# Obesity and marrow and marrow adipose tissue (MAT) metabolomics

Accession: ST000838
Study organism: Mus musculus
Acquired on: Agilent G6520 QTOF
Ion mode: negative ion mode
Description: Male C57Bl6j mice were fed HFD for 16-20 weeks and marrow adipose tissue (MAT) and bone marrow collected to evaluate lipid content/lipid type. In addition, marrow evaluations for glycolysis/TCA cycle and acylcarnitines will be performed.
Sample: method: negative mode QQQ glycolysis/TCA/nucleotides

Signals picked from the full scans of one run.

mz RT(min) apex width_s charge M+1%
517.267 3.40 2.1e3 52 - -
503.263 3.42 2.2e3 40 - -
299.259 3.42 2.1e3 14 - -
213.188 3.42 2.0e3 18 - -
389.185 3.44 2.4e3 30 - -
403.199 3.45 8.7e3 20 1 26
463.227 3.45 2.4e3 25 - -
535.268 3.45 2.2e3 18 - -
433.212 3.49 2.4e3 31 - -
477.237 3.50 8.5e3 24 1 25
551.273 3.50 3.9e3 32 1 31
387.201 3.50 2.2e3 22 - -
625.311 3.50 2.2e3 32 - -
405.197 3.50 2.0e3 10 - -
193.082 3.50 1.9e3 11 - -
347.139 3.52 4.3e3 15 1 21
507.249 3.52 2.7e3 25 - -
349.154 3.52 2.5e3 19 1 19
421.190 3.52 2.4e3 13 - -
199.172 3.53 6.9e3 14 1 19
535.275 3.53 2.6e3 23 - -
447.226 3.57 2.7e3 39 - -
519.270 3.57 1.9e3 30 - -
153.024 3.57 1.9e3 13 - -
493.234 3.58 3.3e3 29 1 35
461.242 3.60 3.5e3 35 1 37
299.203 3.62 1.9e3 15 - -
419.198 3.63 5.2e3 31 1 24
487.278 3.65 2.1e3 136 - -
445.226 3.65 2.0e3 38 - -
521.262 3.67 2.1e3 43 - -
421.204 3.68 2.3e3 26 - -
373.188 3.70 3.0e3 24 - -
293.179 3.72 2.5e3 22 - -
176.047 3.73 3.3e3 450 - -
208.073 3.75 2.1e3 134 - -
345.157 3.82 4.7e3 24 1 19
417.209 3.82 2.1e3 41 - -
343.170 3.82 1.9e3 14 - -
329.162 3.83 2.0e3 35 - -
193.085 3.88 2.9e3 7 - -
171.141 3.92 3.3e3 23 - -
285.108 3.98 2.1e3 18 - -
389.182 4.05 2.1e3 12 - -
359.172 4.10 2.6e3 47 - -
289.131 4.13 1.2e4 23 1 15
157.125 4.18 5.3e3 19 1 12
389.179 4.23 2.0e3 6 - -
285.107 4.25 2.1e3 32 - -
273.135 4.33 3.7e3 25 - -
361.183 4.35 1.9e3 44 - -
327.022 4.40 1.9e3 102 - -
143.109 4.45 4.9e3 16 1 11
331.148 4.45 1.9e3 28 - -
110.979 4.48 2.7e3 14 - -
217.109 4.61 4.8e3 13 1 14
275.112 4.63 1.9e3 7 - -
229.110 4.68 4.6e3 16 - -
285.103 4.83 2.3e3 99 1 20
287.914 4.83 1.9e3 145 - -
215.094 4.98 4.3e3 16 1 15
199.099 5.09 2.9e3 13 - -
115.078 5.18 6.2e3 10 - -
245.105 5.28 8.7e3 9 1 15
127.078 5.28 3.7e3 11 - -
259.122 5.31 2.8e3 10 - -
125.061 5.33 2.0e3 10 - -
242.179 5.34 2.3e3 9 - -
247.117 5.41 3.7e3 23 - -
247.114 5.44 3.5e3 9 - -
327.019 5.44 2.0e3 64 - -
143.073 5.46 2.3e3 9 - -
287.914 5.47 1.9e3 35 - -
215.095 5.52 3.8e3 10 - -
208.073 5.59 2.2e3 202 - -
207.071 5.67 1.3e4 513 - -
121.031 5.76 2.8e3 9 - -
233.106 5.79 2.6e3 11 - -
129.057 5.82 3.0e3 9 - -
336.901 6.32 3.2e3 313 - -
247.043 6.40 2.6e4 564 1 17
261.059 6.42 4.6e3 266 - -
623.322 6.42 3.9e3 35 1 48
312.911 6.45 4.1e3 109 1 29
249.032 6.47 1.4e4 219 - -
134.896 6.47 3.1e3 346 - -
287.915 6.54 2.0e3 86 - -
233.926 6.98 2.7e3 314 - -
234.925 7.20 2.7e3 389 - -
327.023 7.23 2.0e3 8 - -
330.922 7.30 1.9e3 87 - -
285.102 7.40 2.1e3 134 - -
128.036 7.41 3.3e3 19 - -
327.021 7.83 2.2e3 51 - -
233.002 7.86 1.9e3 21 - -
276.052 8.31 2.0e3 105 - -
233.000 8.39 1.9e3 10 - -
141.018 8.64 2.9e3 180 - -
92.929 8.96 1.9e3 135 - -
232.996 9.14 2.1e3 10 - -
